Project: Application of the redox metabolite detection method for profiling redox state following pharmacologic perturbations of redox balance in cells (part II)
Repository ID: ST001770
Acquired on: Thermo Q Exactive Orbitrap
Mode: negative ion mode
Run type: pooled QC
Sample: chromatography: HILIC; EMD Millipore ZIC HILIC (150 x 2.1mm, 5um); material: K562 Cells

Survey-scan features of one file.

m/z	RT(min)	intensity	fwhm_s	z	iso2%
254.079	9.79	8.0e4	17	-	-
247.094	9.79	7.4e4	9	-	-
343.077	9.79	7.3e4	13	-	-
388.094	9.79	6.1e4	24	-	-
481.040	9.83	3.7e5	14	2	-
869.193	9.83	2.8e5	11	-	-
301.066	9.83	1.1e5	6	-	-
151.994	9.83	1.0e5	58	-	-
343.092	9.83	9.4e4	12	-	-
239.140	9.83	8.3e4	6	-	-
284.054	9.83	8.3e4	6	-	-
307.115	9.83	7.4e4	6	-	-
250.145	9.83	7.1e4	11	-	-
238.128	9.83	6.6e4	9	-	-
337.042	9.83	6.2e4	9	-	-
267.072	9.85	5.7e5	13	1	-
365.038	9.85	7.2e4	18	-	-
334.126	9.85	6.2e4	13	-	-
160.062	9.87	4.9e5	13	-	-
115.077	9.87	4.2e5	158	-	-
80.965	9.87	3.4e5	34	-	-
708.108	9.87	2.1e5	11	-	-
443.104	9.87	1.4e5	9	-	-
491.129	9.87	1.2e5	9	-	-
76.238	9.87	8.6e4	11	-	-
294.180	9.87	7.9e4	6	-	-
304.038	9.87	7.8e4	6	-	-
335.062	9.87	7.3e4	4	-	-
375.038	9.89	4.6e5	11	1	-
315.097	9.89	2.3e5	12	-	-
374.042	9.89	1.1e5	12	-	-
525.037	9.90	8.8e5	12	-	-
137.041	9.90	4.4e5	11	-	-
260.071	9.90	3.9e5	12	-	-
226.084	9.90	3.2e5	14	-	-
459.065	9.90	2.4e5	12	1	-
300.049	9.90	2.0e5	16	-	-
835.140	9.90	1.9e5	9	-	-
154.996	9.90	1.9e5	13	-	-
342.557	9.90	1.8e5	11	-	-
197.980	9.90	1.8e5	15	-	-
203.050	9.90	1.7e5	15	-	-
330.045	9.90	1.6e5	7	-	-
393.049	9.90	1.5e5	12	-	-
202.036	9.90	1.5e5	11	-	-
198.986	9.90	1.5e5	11	-	-
125.766	9.90	1.3e5	13	-	-
179.046	9.90	1.3e5	13	-	-
133.027	9.90	1.2e5	11	-	-
214.084	9.90	1.1e5	15	-	-
454.572	9.90	1.1e5	6	-	-
164.072	9.90	1.0e5	34	-	-
118.005	9.90	9.7e4	48	-	-
243.028	9.90	8.9e4	6	-	-
473.081	9.90	8.4e4	22	-	-
413.068	9.90	8.3e4	11	-	-
323.062	9.90	8.0e4	10	-	-
337.078	9.90	7.9e4	9	-	-
628.073	9.90	7.3e4	12	-	-
390.037	9.90	7.2e4	11	-	-
389.013	9.90	6.8e4	11	-	-
379.070	9.90	6.4e4	9	-	-
287.050	9.92	1.3e5	9	-	-
272.054	9.94	9.2e5	11	1	-
675.073	9.94	7.2e5	7	1	10
503.085	9.94	5.6e5	11	-	-
123.999	9.94	4.9e5	17	-	-
197.057	9.94	4.6e5	15	-	-
503.024	9.94	2.6e5	10	-	-
199.991	9.94	2.2e5	21	-	-
304.043	9.94	2.1e5	12	-	-
153.990	9.94	2.1e5	11	-	-
304.047	9.94	1.7e5	12	-	-
308.063	9.94	1.7e5	12	-	-
105.997	9.94	1.5e5	13	-	-
252.022	9.94	1.5e5	8	-	-
160.008	9.94	1.3e5	13	-	-
116.072	9.94	1.2e5	56	-	-
303.012	9.94	9.0e4	17	-	-
334.072	9.94	8.2e4	6	-	-
169.099	9.94	7.8e4	150	-	-
527.034	9.94	6.7e4	12	-	-
364.992	9.94	6.2e4	13	-	-
502.756	9.94	6.1e4	9	-	-
448.005	9.94	5.9e4	11	-	-
354.073	9.96	1.8e5	10	-	-
363.034	9.97	4.4e5	13	1	-
412.065	9.97	3.9e5	13	-	-
343.021	9.97	3.1e5	6	-	-
286.051	9.97	3.0e5	13	-	-
119.035	9.97	2.8e5	62	-	-
152.989	9.97	2.8e5	52	-	-
229.012	9.97	2.7e5	12	-	-
197.977	9.97	1.9e5	11	-	-
306.986	9.97	1.2e5	18	-	-
304.085	9.97	1.1e5	6	-	-
466.003	9.97	1.1e5	12	-	-
169.062	9.97	1.0e5	13	-	-
421.228	9.97	9.8e4	32	-	-
270.073	9.97	8.9e4	12	-	-
